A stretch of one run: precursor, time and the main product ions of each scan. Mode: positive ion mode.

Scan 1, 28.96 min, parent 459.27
(109.1013, 1.2)
(123.1164, 1.3)
(149.0600, 1.8)
(197.0365, 2.5)
(291.0778, 12.1)
(346.1643, 2.6)
(347.1400, 62.3)
(402.2266, 15.1)
(403.1997, 100.0)
(403.2391, 28.8)

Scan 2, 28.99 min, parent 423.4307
(123.1501, 2.8)
(140.1281, 44.5)
(307.2946, 2.1)
(321.3820, 2.2)
(323.3625, 2.5)
(363.3076, 4.8)
(367.2428, 13.8)
(377.4018, 75.5)
(387.4162, 8.3)
(405.4156, 100.0)

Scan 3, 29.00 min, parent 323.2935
(95.0853, 51.3)
(109.1010, 69.7)
(113.0595, 49.5)
(123.1168, 67.7)
(137.1325, 57.7)
(151.1480, 47.9)
(155.1067, 25.9)
(165.1637, 26.0)
(305.2838, 39.7)
(323.2928, 100.0)

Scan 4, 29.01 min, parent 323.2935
(179.1479, 12.7)
(197.1716, 14.6)
(211.1672, 15.1)
(225.1678, 18.3)
(239.2189, 21.4)
(253.1941, 14.4)
(267.2063, 15.4)
(277.2806, 29.3)
(287.2792, 14.1)
(305.2913, 100.0)

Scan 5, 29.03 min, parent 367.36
(109.1209, 13.1)
(123.0956, 16.1)
(137.1094, 9.4)
(151.1369, 18.6)
(165.1299, 11.5)
(193.1235, 9.2)
(207.2218, 8.6)
(311.2916, 9.9)
(331.3204, 25.1)
(349.3529, 100.0)

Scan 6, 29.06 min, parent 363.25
(123.1615, 4.5)
(149.1090, 5.4)
(205.1784, 4.3)
(247.2183, 8.6)
(251.1437, 100.0)
(265.2067, 5.0)
(279.2956, 4.7)
(305.3089, 8.2)
(307.0395, 30.0)
(345.3092, 46.8)

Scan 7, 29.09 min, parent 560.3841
(227.2004, 10.0)
(309.2785, 8.6)
(336.2864, 3.3)
(347.1407, 6.6)
(403.2029, 96.2)
(421.4005, 34.7)
(441.2577, 2.7)
(448.4117, 25.3)
(459.2654, 100.0)
(515.3274, 35.6)

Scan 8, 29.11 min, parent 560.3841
(140.1453, 2.0)
(309.2554, 3.2)
(336.2989, 2.1)
(421.4295, 15.0)
(448.4278, 20.7)
(515.2957, 100.0)
(515.9159, 2.8)
(541.5989, 1.9)
(542.4669, 6.1)
(543.3856, 10.4)

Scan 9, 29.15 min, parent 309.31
(95.1085, 13.2)
(97.1110, 14.3)
(109.0824, 22.4)
(137.0835, 14.5)
(165.1664, 20.5)
(179.1535, 11.9)
(251.2556, 42.0)
(275.2289, 12.9)
(291.2337, 100.0)
(293.2945, 27.9)

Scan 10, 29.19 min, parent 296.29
(69.0929, 15.0)
(111.1454, 67.8)
(125.0922, 39.1)
(128.0982, 14.3)
(212.2032, 47.7)
(226.2624, 61.5)
(240.3034, 53.0)
(265.3334, 22.3)
(278.3268, 100.0)
(279.3425, 30.7)

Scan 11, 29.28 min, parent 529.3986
(109.1008, 1.1)
(211.0518, 10.4)
(267.1143, 18.5)
(361.1567, 8.1)
(417.2186, 97.5)
(473.2811, 100.0)

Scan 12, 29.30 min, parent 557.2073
(183.1507, 11.9)
(339.9737, 8.6)
(499.5220, 1.9)
(500.5178, 2.2)
(501.3674, 7.1)
(521.5256, 2.2)
(538.6085, 10.8)
(540.0310, 100.0)
(540.7269, 2.3)
(548.8712, 3.9)

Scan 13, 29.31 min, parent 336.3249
(97.1227, 10.6)
(111.1184, 7.8)
(166.1693, 6.7)
(178.2259, 6.0)
(180.1966, 7.1)
(192.2070, 8.8)
(234.2416, 5.8)
(301.3013, 37.5)
(318.3003, 33.0)
(319.3313, 100.0)

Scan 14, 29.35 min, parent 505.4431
(239.1437, 2.5)
(281.1579, 29.7)
(351.2683, 4.8)
(393.2485, 100.0)
(394.0049, 4.6)
(449.3374, 1.7)
(469.4290, 1.6)
(487.4204, 16.3)
(488.3394, 9.7)
(496.9691, 12.0)

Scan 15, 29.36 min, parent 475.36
(123.1167, 5.2)
(195.1380, 7.3)
(196.1413, 5.1)
(325.3100, 27.4)
(326.3136, 16.9)
(362.1596, 14.5)
(363.1625, 25.3)
(417.3698, 5.5)
(418.2221, 31.8)
(419.2248, 100.0)

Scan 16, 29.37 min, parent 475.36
(325.3106, 3.6)
(332.2645, 1.7)
(363.2164, 1.3)
(417.3533, 2.1)
(418.2811, 12.2)
(419.2530, 47.5)
(456.8286, 3.4)
(458.3623, 100.0)

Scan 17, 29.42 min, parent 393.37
(109.0630, 14.5)
(123.0892, 7.5)
(151.1817, 16.5)
(233.2904, 6.4)
(281.1874, 19.8)
(335.2957, 16.7)
(337.2571, 6.5)
(357.4121, 11.2)
(375.3283, 100.0)
(376.2694, 93.8)

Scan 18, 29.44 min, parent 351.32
(109.0812, 17.8)
(123.1196, 14.2)
(137.1640, 9.2)
(151.1257, 9.8)
(193.2267, 9.3)
(207.1667, 9.1)
(293.3244, 18.9)
(295.3689, 12.1)
(315.2980, 21.0)
(333.3286, 100.0)

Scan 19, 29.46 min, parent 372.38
(246.2625, 2.5)
(260.1533, 2.1)
(288.2145, 2.2)
(296.3221, 20.9)
(300.2472, 10.5)
(316.2733, 6.7)
(337.3979, 2.7)
(354.3701, 36.2)
(355.2474, 11.1)
(372.3810, 100.0)

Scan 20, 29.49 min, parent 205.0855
(109.1130, 5.2)
(121.1480, 14.4)
(135.1250, 21.0)
(147.1175, 4.2)
(149.1017, 100.0)
(159.0385, 2.5)
(164.1033, 2.6)
(177.2213, 9.3)
(187.1955, 15.4)
(201.9239, 1.5)

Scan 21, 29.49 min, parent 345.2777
(121.0283, 0.8)
(149.0597, 1.6)
(173.0961, 4.5)
(177.0911, 1.2)
(187.1116, 0.9)
(201.1274, 38.3)
(219.1379, 3.5)
(243.1742, 1.8)
(289.0989, 2.3)
(345.2785, 100.0)

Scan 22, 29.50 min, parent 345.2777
(149.0445, 4.5)
(173.1871, 5.2)
(201.1143, 100.0)
(219.0581, 10.7)
(233.1235, 5.5)
(243.2511, 7.8)
(251.1644, 7.6)
(289.0957, 5.2)
(327.2375, 10.1)
(345.2797, 29.2)

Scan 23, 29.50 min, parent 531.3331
(109.1003, 5.5)
(307.1073, 7.6)
(309.1604, 5.6)
(363.1673, 26.9)
(418.2235, 10.2)
(419.1963, 100.0)
(443.8036, 4.3)
(474.2827, 9.9)
(475.2523, 51.9)
(475.3106, 15.2)

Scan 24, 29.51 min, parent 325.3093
(95.0853, 81.6)
(97.1009, 91.0)
(109.1010, 94.2)
(111.1166, 98.1)
(121.1007, 47.1)
(123.1167, 100.0)
(137.1326, 45.6)
(149.1323, 58.2)
(151.1483, 43.7)
(307.2989, 85.7)

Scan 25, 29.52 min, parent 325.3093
(125.1662, 4.0)
(185.1587, 7.4)
(199.2338, 10.3)
(213.1343, 9.3)
(227.2175, 13.1)
(241.2123, 11.2)
(255.2599, 9.5)
(269.2494, 14.8)
(289.2534, 17.3)
(307.2676, 100.0)

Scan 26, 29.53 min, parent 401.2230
(233.1481, 4.6)
(257.2316, 5.5)
(311.3120, 11.2)
(345.1664, 100.0)
(346.1010, 5.4)
(355.3530, 5.0)
(365.3254, 10.6)
(382.3951, 7.2)
(383.3732, 64.0)
(384.3687, 6.0)

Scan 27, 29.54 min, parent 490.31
(233.1539, 7.6)
(234.1568, 9.0)
(252.1664, 9.1)
(309.2784, 32.9)
(321.1234, 10.2)
(322.1274, 12.5)
(377.1872, 37.9)
(378.1905, 100.0)
(433.2468, 6.1)
(434.2532, 32.7)

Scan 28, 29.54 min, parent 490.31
(151.1071, 1.5)
(309.2902, 7.0)
(377.2551, 3.0)
(378.2260, 7.5)
(433.2271, 11.2)
(434.2922, 70.4)
(455.4496, 3.9)
(472.4257, 18.2)
(473.3770, 100.0)
(474.2027, 1.4)

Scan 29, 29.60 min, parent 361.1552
(151.1304, 5.2)
(165.1643, 2.2)
(193.2218, 2.2)
(235.1794, 4.9)
(263.0959, 11.0)
(305.0909, 100.0)
(305.8138, 3.6)
(307.0882, 11.2)
(319.0634, 13.8)
(343.2202, 14.7)

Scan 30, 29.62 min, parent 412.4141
(123.1085, 3.8)
(249.2574, 3.1)
(301.1679, 3.7)
(352.3560, 4.5)
(355.2726, 6.5)
(356.2686, 16.4)
(357.3042, 6.9)
(377.3045, 5.0)
(394.3703, 39.0)
(395.3239, 100.0)

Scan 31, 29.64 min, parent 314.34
(171.1054, 4.5)
(242.9537, 3.8)
(258.1469, 12.7)
(259.1730, 4.8)
(268.2869, 7.9)
(269.3070, 6.8)
(283.2471, 33.7)
(284.3336, 8.1)
(296.2919, 94.3)
(297.3042, 100.0)

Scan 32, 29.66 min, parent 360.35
(115.0381, 15.1)
(191.1347, 4.8)
(192.1949, 4.5)
(206.1735, 3.4)
(263.0580, 8.3)
(305.0748, 100.0)
(307.2022, 13.1)
(319.1421, 11.3)
(342.3557, 14.7)
(343.2407, 4.9)

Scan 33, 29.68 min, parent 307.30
(109.1281, 7.9)
(111.1424, 7.8)
(123.1106, 10.0)
(137.0969, 6.8)
(163.1313, 6.7)
(177.1461, 8.2)
(191.1992, 9.1)
(205.2084, 15.0)
(251.0484, 20.5)
(289.2671, 100.0)

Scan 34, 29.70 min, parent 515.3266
(347.1406, 17.4)
(403.2034, 100.0)
(441.2550, 2.3)
(459.2660, 46.0)
(515.3282, 6.8)

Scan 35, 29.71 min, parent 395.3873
(95.0853, 39.3)
(97.1009, 51.9)
(109.1011, 100.0)
(111.1167, 61.0)
(123.1168, 75.6)
(125.1324, 27.3)
(137.1325, 47.0)
(149.1325, 21.7)
(151.1481, 61.9)
(191.1796, 23.1)

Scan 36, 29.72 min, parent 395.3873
(109.0910, 82.5)
(123.0892, 64.2)
(125.1008, 38.3)
(137.1416, 41.3)
(151.1430, 100.0)
(165.1787, 57.2)
(193.2227, 62.8)
(233.2468, 38.2)
(359.3734, 61.2)
(377.3497, 87.0)

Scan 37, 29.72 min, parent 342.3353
(95.0854, 2.5)
(270.3156, 2.5)
(282.3155, 21.2)
(286.2827, 2.6)
(298.3107, 2.7)
(300.3260, 7.6)
(312.3256, 3.6)
(314.3418, 35.1)
(324.3261, 48.0)
(342.3360, 100.0)

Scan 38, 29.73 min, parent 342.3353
(268.3020, 3.5)
(270.3290, 2.2)
(282.3284, 8.3)
(286.3384, 3.3)
(296.3153, 2.5)
(298.3711, 3.3)
(314.3639, 32.9)
(315.0721, 1.6)
(324.3617, 100.0)
(325.3918, 4.3)

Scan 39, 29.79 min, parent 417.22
(109.1010, 3.4)
(132.1382, 7.5)
(263.0466, 3.6)
(305.0934, 18.6)
(307.1098, 3.2)
(319.1090, 8.8)
(361.1560, 86.3)
(363.1715, 6.9)
(375.1716, 4.0)
(417.2185, 100.0)

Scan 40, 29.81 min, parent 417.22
(132.1585, 7.8)
(151.1638, 3.5)
(286.3183, 5.6)
(305.0514, 4.0)
(319.0580, 7.6)
(361.1541, 100.0)
(363.1476, 12.3)
(375.2116, 8.1)
(399.3378, 29.6)
(400.2585, 5.1)

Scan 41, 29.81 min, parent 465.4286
(95.0852, 26.0)
(97.1008, 22.5)
(109.1010, 61.0)
(111.1166, 23.9)
(123.1167, 45.3)
(137.1324, 26.5)
(140.1432, 24.8)
(151.1479, 41.7)
(163.1481, 18.6)
(447.4195, 100.0)

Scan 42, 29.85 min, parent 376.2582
(165.1931, 8.5)
(250.1945, 19.1)
(293.1981, 44.3)
(302.2078, 20.0)
(320.3526, 10.3)
(321.1741, 39.5)
(341.3326, 12.6)
(357.3496, 11.9)
(358.3328, 100.0)
(359.3716, 52.5)

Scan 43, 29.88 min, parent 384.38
(109.1110, 2.6)
(295.3473, 2.6)
(323.3286, 5.4)
(324.2995, 7.7)
(337.3652, 2.4)
(349.3273, 3.6)
(355.4254, 4.4)
(356.3855, 8.3)
(366.3715, 100.0)
(367.3098, 19.2)

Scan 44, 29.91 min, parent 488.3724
(135.0804, 16.8)
(149.0959, 14.4)
(163.1478, 13.2)
(191.1429, 15.2)
(195.1378, 14.4)
(205.1586, 52.9)
(209.1534, 25.4)
(233.1535, 100.0)
(251.1641, 93.8)
(345.2054, 16.9)

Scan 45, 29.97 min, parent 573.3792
(286.2947, 22.9)
(287.3000, 33.9)
(461.4647, 9.0)
(515.4858, 9.8)
(517.3867, 5.2)
(537.5255, 5.2)
(554.7332, 12.8)
(555.4159, 100.0)
(556.4615, 6.0)
(564.1779, 4.8)

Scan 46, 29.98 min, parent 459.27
(109.1010, 2.3)
(123.1168, 2.6)
(149.0601, 3.3)
(197.0363, 6.6)
(291.0782, 37.7)
(346.1650, 9.4)
(347.1404, 100.0)
(402.2275, 24.5)
(403.1983, 83.9)
(403.2381, 49.8)

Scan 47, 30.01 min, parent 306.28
(124.0749, 15.2)
(176.1324, 18.7)
(179.2156, 35.4)
(180.1873, 40.4)
(221.2432, 16.1)
(236.2944, 13.1)
(250.1454, 34.6)
(251.0620, 35.4)
(288.3348, 100.0)
(289.2155, 42.7)

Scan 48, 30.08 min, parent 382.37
(242.2920, 1.6)
(322.3415, 1.5)
(326.3393, 3.0)
(336.3478, 2.4)
(340.4107, 9.0)
(346.3371, 1.9)
(354.3932, 100.0)
(355.0972, 3.7)
(364.3491, 19.7)
(365.3897, 3.9)

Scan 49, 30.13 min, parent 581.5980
(227.1648, 52.1)
(228.1790, 5.2)
(255.1898, 4.0)
(284.2545, 14.7)
(298.3013, 100.0)
(370.9989, 9.6)
(525.1478, 16.7)
(526.2446, 3.4)
(563.5764, 11.9)
(564.5015, 8.4)

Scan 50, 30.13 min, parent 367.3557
(95.0853, 59.5)
(97.1009, 52.2)
(109.1011, 84.9)
(111.1166, 50.0)
(123.1168, 100.0)
(137.1326, 50.3)
(151.1481, 53.1)
(165.1639, 27.0)
(322.3103, 24.9)
(349.3469, 27.5)

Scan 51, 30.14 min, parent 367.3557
(109.1228, 6.4)
(111.1051, 5.0)
(123.1044, 8.5)
(151.1146, 11.1)
(165.1332, 7.2)
(191.1679, 4.7)
(207.2655, 5.5)
(311.3287, 7.9)
(331.3347, 17.1)
(349.3169, 100.0)

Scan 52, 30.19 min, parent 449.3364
(123.0708, 7.4)
(165.2064, 6.0)
(389.4430, 8.1)
(391.3816, 13.0)
(393.2749, 10.1)
(403.4123, 6.0)
(413.4043, 11.8)
(430.6682, 9.3)
(431.4226, 100.0)
(432.3104, 5.2)

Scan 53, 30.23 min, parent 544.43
(154.1198, 25.4)
(204.1022, 25.0)
(390.1924, 22.7)
(431.2032, 20.0)
(431.3671, 22.1)
(432.2017, 100.0)
(457.2869, 36.1)
(488.2540, 54.7)
(488.3082, 65.7)
(526.4237, 22.0)

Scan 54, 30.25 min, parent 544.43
(390.4065, 10.7)
(431.4451, 14.2)
(432.3658, 9.3)
(457.3981, 21.4)
(487.4030, 22.1)
(488.3072, 100.0)
(508.5267, 9.3)
(509.4991, 11.5)
(526.4425, 66.7)
(527.3873, 27.1)

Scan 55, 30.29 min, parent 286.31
(268.2970, 68.3)
(269.2794, 4.3)
(286.3082, 100.0)

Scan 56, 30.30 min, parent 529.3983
(211.0518, 10.9)
(267.1143, 19.0)
(361.1566, 7.2)
(417.2185, 100.0)
(473.2810, 97.6)

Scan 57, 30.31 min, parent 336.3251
(95.0852, 8.3)
(97.1009, 26.8)
(111.1166, 13.4)
(138.1277, 9.3)
(152.1433, 9.1)
(166.1589, 8.5)
(192.1748, 8.2)
(301.2885, 9.0)
(319.2989, 12.6)
(336.3258, 100.0)

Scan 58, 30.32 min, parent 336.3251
(83.1037, 4.6)
(166.1501, 5.2)
(175.1223, 5.2)
(192.1942, 6.3)
(212.2634, 4.8)
(220.2600, 4.6)
(240.2889, 6.1)
(301.2566, 41.0)
(318.3318, 33.8)
(319.3171, 100.0)

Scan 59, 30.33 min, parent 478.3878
(391.4126, 9.3)
(419.4417, 8.7)
(422.4203, 10.8)
(423.4576, 6.3)
(433.4711, 6.1)
(442.4226, 10.7)
(443.4927, 10.3)
(459.6777, 25.6)
(460.5324, 100.0)
(461.4950, 99.8)

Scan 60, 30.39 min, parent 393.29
(109.0870, 13.7)
(113.0903, 15.8)
(149.0264, 42.9)
(150.0007, 39.2)
(151.0566, 36.4)
(280.1396, 29.8)
(281.1416, 53.7)
(335.3189, 32.6)
(375.3617, 95.8)
(376.2632, 100.0)

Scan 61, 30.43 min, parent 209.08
(121.0662, 1.2)
(135.1239, 2.5)
(139.1601, 4.1)
(149.0202, 96.9)
(151.1570, 2.5)
(153.1320, 2.6)
(163.1447, 1.8)
(167.0415, 51.4)
(177.2144, 2.4)
(191.0683, 100.0)

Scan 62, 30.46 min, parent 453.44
(95.0853, 5.2)
(123.1170, 4.2)
(187.1438, 5.7)
(191.1424, 5.8)
(205.1585, 5.7)
(233.1533, 6.8)
(417.3739, 4.4)
(435.4316, 48.5)
(436.4149, 19.7)
(453.4415, 100.0)

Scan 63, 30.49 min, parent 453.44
(191.1462, 4.3)
(205.2029, 4.3)
(233.1430, 7.9)
(327.1847, 4.7)
(393.3904, 6.5)
(397.3445, 11.0)
(417.4086, 6.6)
(425.3648, 4.4)
(435.4060, 100.0)
(436.4325, 22.3)

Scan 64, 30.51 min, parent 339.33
(95.0999, 9.0)
(97.0861, 8.6)
(109.0864, 11.0)
(123.0711, 7.4)
(137.1502, 6.0)
(211.2378, 6.7)
(265.2652, 6.1)
(283.1252, 11.7)
(303.3381, 39.6)
(321.2923, 100.0)

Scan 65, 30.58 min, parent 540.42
(123.1168, 14.7)
(241.1438, 1.3)
(283.2632, 5.5)
(300.2896, 4.4)
(340.3206, 100.0)
(366.3365, 3.7)
(422.3995, 1.3)
(540.4253, 87.6)

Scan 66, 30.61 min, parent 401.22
(95.0850, 0.6)
(175.1120, 0.8)
(177.1272, 0.5)
(345.1613, 11.1)
(365.3199, 2.4)
(383.3307, 5.2)
(401.2237, 100.0)

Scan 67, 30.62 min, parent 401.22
(175.2082, 7.1)
(257.1718, 3.8)
(271.2437, 5.0)
(275.2332, 4.2)
(289.1042, 3.1)
(345.1418, 100.0)
(346.2540, 4.6)
(355.3852, 5.5)
(365.3222, 40.5)
(383.3535, 79.5)

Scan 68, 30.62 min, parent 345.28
(121.0282, 1.1)
(149.0597, 1.1)
(165.1641, 0.8)
(173.0960, 2.2)
(177.0908, 0.8)
(201.1274, 22.9)
(219.1377, 2.3)
(243.1745, 1.3)
(289.0985, 5.0)
(345.2784, 100.0)

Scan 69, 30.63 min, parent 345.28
(173.0823, 7.5)
(201.1677, 100.0)
(205.2532, 4.5)
(217.2165, 6.1)
(219.1571, 14.3)
(233.1476, 8.6)
(243.2877, 9.8)
(251.1588, 12.3)
(289.1260, 26.4)
(327.2812, 13.8)

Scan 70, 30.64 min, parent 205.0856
(84.1084, 2.7)
(95.0923, 3.0)
(109.1395, 5.4)
(119.0869, 1.6)
(127.0120, 1.5)
(135.0806, 26.2)
(149.0164, 100.0)
(163.1035, 12.4)
(187.0922, 7.9)
(188.2430, 2.3)

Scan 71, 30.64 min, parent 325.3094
(95.0852, 68.6)
(97.1008, 71.8)
(109.1009, 62.9)
(111.1166, 68.7)
(121.1008, 24.7)
(123.1168, 57.7)
(135.0806, 45.8)
(163.1479, 25.7)
(289.2875, 33.2)
(307.2990, 100.0)

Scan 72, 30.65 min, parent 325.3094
(157.1320, 5.2)
(185.1381, 7.4)
(199.1682, 11.2)
(213.1990, 10.9)
(227.1630, 13.5)
(241.2100, 15.6)
(255.2710, 15.5)
(269.2333, 13.5)
(289.2982, 16.1)
(307.2956, 100.0)

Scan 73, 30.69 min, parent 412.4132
(301.1241, 27.1)
(339.2578, 6.3)
(355.2978, 16.7)
(356.2537, 41.4)
(357.3042, 13.2)
(367.3192, 6.1)
(382.3088, 4.5)
(385.3880, 4.8)
(394.4327, 94.6)
(395.3448, 100.0)

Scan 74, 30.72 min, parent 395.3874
(95.0853, 40.6)
(97.1010, 54.6)
(109.1011, 100.0)
(111.1167, 66.3)
(123.1168, 71.5)
(125.1325, 27.4)
(137.1326, 49.7)
(149.1326, 23.4)
(151.1482, 65.8)
(191.1798, 25.1)

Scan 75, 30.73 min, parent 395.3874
(95.0985, 36.8)
(109.0933, 82.8)
(123.1035, 65.8)
(125.0848, 41.6)
(137.1198, 44.9)
(151.1405, 100.0)
(165.1470, 54.5)
(193.1797, 63.6)
(359.3679, 70.2)
(377.3799, 86.2)

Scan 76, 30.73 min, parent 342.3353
(95.0852, 2.6)
(118.0863, 2.1)
(229.2343, 2.1)
(282.3150, 2.3)
(286.2827, 2.5)
(296.3307, 3.0)
(312.3256, 4.8)
(314.3419, 34.8)
(324.3261, 29.7)
(342.3361, 100.0)

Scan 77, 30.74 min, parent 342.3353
(76.0846, 4.5)
(170.1000, 3.3)
(272.2864, 4.0)
(282.3502, 5.0)
(286.2404, 7.6)
(296.2863, 5.5)
(314.3353, 51.8)
(324.2867, 100.0)
(325.2927, 9.5)
(342.3361, 28.1)

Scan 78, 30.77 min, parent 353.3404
(95.0853, 37.0)
(97.1010, 36.1)
(109.1011, 63.2)
(111.1168, 28.2)
(121.1011, 17.0)
(123.1169, 43.2)
(137.1326, 24.4)
(149.1325, 30.0)
(151.1482, 26.5)
(353.3394, 100.0)

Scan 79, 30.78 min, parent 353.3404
(95.1291, 6.5)
(109.1118, 10.7)
(123.1394, 12.0)
(125.1540, 7.0)
(149.1726, 12.0)
(165.1558, 6.1)
(297.3492, 12.1)
(317.3385, 40.8)
(335.3718, 100.0)
(336.3993, 27.5)

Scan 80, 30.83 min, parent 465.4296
(95.0853, 30.4)
(97.1009, 27.3)
(109.1011, 67.0)
(111.0803, 17.9)
(111.1167, 27.3)
(123.1168, 56.8)
(137.1326, 28.2)
(151.1481, 42.7)
(163.1482, 20.4)
(447.4198, 100.0)

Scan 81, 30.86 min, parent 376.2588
(151.1463, 11.5)
(292.2671, 15.5)
(293.2395, 64.0)
(302.3500, 25.4)
(316.3842, 11.2)
(320.2981, 13.4)
(321.1392, 74.2)
(341.3146, 11.4)
(358.3700, 100.0)
(359.3836, 75.8)

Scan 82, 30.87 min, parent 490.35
(135.0807, 4.9)
(205.1590, 5.1)
(234.1575, 10.2)
(235.1594, 4.6)
(252.1668, 4.9)
(321.1253, 27.8)
(322.1278, 36.6)
(377.1872, 36.9)
(378.1907, 100.0)
(434.2537, 11.1)

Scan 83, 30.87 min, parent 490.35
(151.1288, 1.8)
(273.1105, 2.1)
(329.2157, 4.1)
(378.1867, 5.4)
(433.3223, 10.9)
(434.2705, 58.3)
(455.4177, 3.4)
(471.5128, 2.7)
(472.6991, 24.7)
(473.3498, 100.0)

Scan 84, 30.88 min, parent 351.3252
(95.0852, 33.8)
(109.1011, 52.0)
(113.0596, 30.2)
(123.1168, 48.8)
(137.1325, 47.5)
(151.1482, 25.1)
(155.1068, 25.3)
(183.1379, 39.2)
(333.3149, 26.5)
(351.3213, 100.0)

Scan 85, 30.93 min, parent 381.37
(109.1130, 6.8)
(123.0709, 16.3)
(137.0574, 8.6)
(151.1547, 6.9)
(307.2350, 6.0)
(325.2198, 22.5)
(335.3474, 9.9)
(345.3304, 23.0)
(363.2870, 100.0)
(364.3558, 7.9)

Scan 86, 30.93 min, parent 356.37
(282.2788, 11.8)
(295.2995, 32.4)
(296.3293, 7.4)
(298.3111, 3.7)
(300.1663, 4.9)
(300.3259, 7.2)
(310.3461, 7.3)
(314.3417, 14.9)
(326.3415, 9.2)
(338.3421, 100.0)

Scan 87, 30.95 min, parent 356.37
(234.2503, 1.2)
(244.1822, 1.6)
(282.2556, 2.4)
(300.3297, 7.3)
(301.2286, 1.8)
(310.3618, 8.6)
(326.3468, 1.8)
(328.3721, 3.2)
(338.3812, 100.0)
(339.3862, 7.6)

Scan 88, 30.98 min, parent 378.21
(123.1319, 6.6)
(266.1978, 4.5)
(280.2405, 4.7)
(308.1324, 10.6)
(321.3128, 9.3)
(322.2243, 43.8)
(333.4124, 6.0)
(336.3818, 6.5)
(360.3003, 58.7)
(361.3850, 100.0)

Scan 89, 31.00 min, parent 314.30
(95.0847, 3.0)
(97.1002, 2.6)
(123.1168, 2.5)
(254.2851, 2.6)
(268.2996, 11.1)
(272.2950, 2.6)
(283.2629, 100.0)
(284.2927, 2.6)
(296.2937, 4.6)
(296.3311, 13.6)

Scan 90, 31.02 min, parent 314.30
(151.1345, 2.9)
(202.9488, 2.6)
(241.1176, 3.3)
(258.1850, 7.6)
(259.1773, 7.3)
(268.2127, 6.7)
(283.2814, 100.0)
(284.3434, 4.8)
(296.2512, 39.5)
(297.2546, 71.2)

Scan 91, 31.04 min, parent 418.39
(95.1072, 7.7)
(97.0997, 6.6)
(113.0544, 25.5)
(131.0414, 100.0)
(362.0751, 28.3)
(363.1831, 30.7)
(373.3308, 6.6)
(382.9968, 12.6)
(400.3546, 47.5)
(401.2564, 31.8)

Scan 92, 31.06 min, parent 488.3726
(135.0804, 14.2)
(149.0960, 16.9)
(163.1481, 12.5)
(191.1430, 16.3)
(205.1587, 49.7)
(209.1535, 21.9)
(215.1430, 12.6)
(233.1536, 100.0)
(251.1642, 96.0)
(345.2058, 15.6)

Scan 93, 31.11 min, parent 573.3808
(286.2754, 16.7)
(287.3080, 25.0)
(461.5010, 10.9)
(513.4262, 4.2)
(515.4532, 15.3)
(517.3856, 8.3)
(537.3439, 3.8)
(554.7341, 15.6)
(555.3939, 100.0)
(556.3026, 8.4)

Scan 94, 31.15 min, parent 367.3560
(123.1216, 7.7)
(137.1022, 3.4)
(151.1407, 5.5)
(191.1839, 3.2)
(283.2764, 3.5)
(293.2470, 3.2)
(311.3627, 12.0)
(331.3533, 12.1)
(339.3628, 4.6)
(349.3514, 100.0)

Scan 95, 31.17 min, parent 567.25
(284.3237, 100.0)
(311.3102, 3.6)
(312.3530, 1.9)
(322.0162, 2.8)
(507.4092, 4.4)
(509.4911, 1.7)
(511.3097, 3.4)
(548.5052, 6.2)
(549.4721, 26.4)
(550.3583, 19.7)

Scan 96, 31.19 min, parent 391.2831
(113.1091, 27.1)
(149.0113, 100.0)
(166.9945, 19.0)
(261.0967, 14.8)
(265.2553, 2.1)
(279.1208, 84.4)
(307.2704, 2.6)
(333.3394, 2.3)
(335.3514, 2.8)
(373.3011, 14.6)

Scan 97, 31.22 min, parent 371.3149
(111.0409, 8.1)
(129.0162, 37.6)
(147.0367, 28.8)
(241.0976, 32.3)
(259.1732, 100.0)
(315.1132, 2.5)
(335.3292, 2.5)
(340.4153, 4.1)
(352.3304, 10.0)
(353.3012, 15.4)

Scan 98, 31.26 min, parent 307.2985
(111.1296, 7.3)
(123.1520, 8.5)
(139.1710, 8.2)
(153.1874, 6.1)
(163.2063, 7.1)
(191.2220, 8.5)
(205.2077, 16.7)
(233.2021, 8.4)
(251.1713, 9.7)
(289.2828, 100.0)

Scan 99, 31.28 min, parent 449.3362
(123.0358, 7.5)
(165.1075, 5.8)
(389.3117, 12.3)
(391.3409, 19.1)
(393.1932, 11.3)
(403.4446, 6.3)
(413.3671, 12.3)
(430.6576, 7.1)
(431.3659, 100.0)
(432.3696, 6.5)

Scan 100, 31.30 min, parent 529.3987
(211.0517, 9.6)
(267.1144, 21.4)
(361.1562, 8.8)
(417.2187, 100.0)
(473.2812, 97.9)

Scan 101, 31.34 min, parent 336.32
(198.1895, 3.7)
(212.1641, 4.3)
(226.2871, 5.3)
(235.2539, 3.4)
(238.2320, 3.3)
(252.1657, 4.4)
(266.3095, 3.5)
(301.3004, 38.0)
(318.3711, 10.0)
(319.3136, 100.0)

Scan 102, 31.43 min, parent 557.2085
(183.1446, 11.4)
(339.9480, 9.4)
(497.5071, 2.2)
(499.3863, 2.5)
(500.3970, 6.1)
(501.3806, 11.1)
(521.4919, 2.4)
(538.6560, 8.5)
(540.0108, 100.0)
(549.0438, 2.1)

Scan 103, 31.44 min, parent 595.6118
(123.0412, 10.6)
(123.0798, 9.0)
(255.1219, 7.3)
(263.7677, 7.7)
(298.3101, 100.0)
(312.2969, 15.9)
(325.1618, 13.9)
(441.2539, 7.1)
(511.3810, 11.5)
(537.3113, 13.1)

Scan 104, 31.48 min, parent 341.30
(81.1170, 20.3)
(95.0699, 30.1)
(97.1271, 27.7)
(109.1309, 21.7)
(111.1368, 17.5)
(137.0940, 14.7)
(151.0994, 7.1)
(249.2570, 12.4)
(267.2730, 48.0)
(285.2548, 100.0)

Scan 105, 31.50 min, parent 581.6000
(283.3355, 4.4)
(284.3398, 24.5)
(298.3025, 100.0)
(361.1911, 6.4)
(371.0617, 10.5)
(507.3241, 4.6)
(521.4448, 4.6)
(525.1875, 20.0)
(563.4439, 17.7)
(564.5244, 17.1)

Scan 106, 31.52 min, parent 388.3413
(276.3392, 7.6)
(325.2204, 7.3)
(331.1050, 11.0)
(332.2605, 25.8)
(342.3272, 10.8)
(343.2475, 10.9)
(344.3131, 9.0)
(353.1890, 11.8)
(370.2383, 79.4)
(371.2184, 100.0)

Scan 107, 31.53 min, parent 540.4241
(102.0910, 1.4)
(123.1168, 18.9)
(185.1536, 1.5)
(283.2632, 8.8)
(300.2894, 4.1)
(340.3206, 100.0)
(366.3362, 4.8)
(422.3991, 1.2)
(540.4249, 33.9)

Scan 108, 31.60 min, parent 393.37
(109.0677, 10.9)
(123.1055, 10.3)
(151.1134, 11.0)
(281.2098, 27.1)
(335.3243, 48.4)
(337.2450, 10.4)
(351.3615, 8.9)
(357.3264, 13.9)
(375.3345, 92.5)
(376.2789, 100.0)

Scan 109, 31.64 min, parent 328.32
(212.2341, 2.5)
(253.0616, 2.3)
(254.3220, 1.5)
(258.2430, 1.4)
(280.3206, 3.6)
(282.2188, 3.6)
(298.3343, 100.0)
(299.3160, 2.3)
(310.3846, 39.0)
(311.3561, 5.1)

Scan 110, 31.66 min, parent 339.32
(95.1276, 6.4)
(109.1062, 7.8)
(123.1412, 8.9)
(135.1747, 7.2)
(137.1665, 9.7)
(149.1829, 4.2)
(151.1491, 5.8)
(283.2507, 11.0)
(303.3463, 35.9)
(321.3142, 100.0)

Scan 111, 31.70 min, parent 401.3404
(175.0746, 5.9)
(217.1696, 3.4)
(219.2428, 3.1)
(253.1485, 3.9)
(257.1611, 6.5)
(271.2662, 4.6)
(275.1795, 3.4)
(355.4291, 5.2)
(365.3232, 46.3)
(383.3302, 100.0)

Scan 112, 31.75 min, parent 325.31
(95.0852, 61.5)
(97.1009, 46.3)
(109.1010, 55.3)
(111.1166, 29.5)
(121.1010, 26.5)
(123.1167, 32.3)
(135.0805, 29.7)
(135.1168, 27.7)
(149.1324, 24.4)
(307.2993, 100.0)

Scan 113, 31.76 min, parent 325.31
(137.0958, 6.5)
(213.1879, 7.5)
(241.2459, 9.0)
(255.2592, 7.0)
(267.2693, 6.8)
(269.3124, 10.4)
(283.3143, 6.4)
(289.3259, 24.3)
(293.2990, 7.5)
(307.3338, 100.0)

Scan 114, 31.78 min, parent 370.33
(111.0592, 2.4)
(244.1689, 2.4)
(310.2820, 6.1)
(323.3368, 4.8)
(324.3338, 16.9)
(328.3856, 9.4)
(334.3414, 22.3)
(340.3531, 25.7)
(352.3318, 100.0)
(353.2927, 7.8)

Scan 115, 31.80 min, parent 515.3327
(227.2008, 3.0)
(291.0782, 1.2)
(347.1407, 16.9)
(403.2035, 100.0)
(441.2557, 1.4)
(459.2661, 46.1)
(515.3282, 6.7)

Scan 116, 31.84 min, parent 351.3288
(123.1277, 8.1)
(165.1771, 8.5)
(207.2253, 14.3)
(225.1900, 8.2)
(239.2404, 9.1)
(253.1908, 9.7)
(267.2496, 14.0)
(305.3179, 10.9)
(315.3367, 14.8)
(333.3517, 100.0)

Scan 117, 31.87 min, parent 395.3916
(109.1201, 35.5)
(111.1015, 21.8)
(123.0820, 30.0)
(125.0998, 18.4)
(137.1256, 22.5)
(151.1385, 52.2)
(165.1644, 30.4)
(193.1697, 26.1)
(359.3526, 39.8)
(377.3851, 100.0)

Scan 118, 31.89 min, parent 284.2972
(71.0779, 8.9)
(123.1118, 6.6)
(172.2232, 8.3)
(200.1746, 8.5)
(206.1245, 5.3)
(223.2405, 5.3)
(228.1877, 13.5)
(248.2231, 8.6)
(266.2073, 100.0)
(267.2167, 62.7)

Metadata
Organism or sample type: Homo sapiens
Mass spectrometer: LTQ Orbitrap Velos
Sample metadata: method: lipidomics, positive mode, HSS T3 column, LTQ Orbitrap Velos; material: primary human microvascular endothelial cells; time: 48 h; extract: MPLEx chloroform phase (lipids); treatment: icMERS-CoV infection
Title: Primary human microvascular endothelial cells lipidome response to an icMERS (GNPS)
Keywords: omics, lipidomics, MERS-CoV
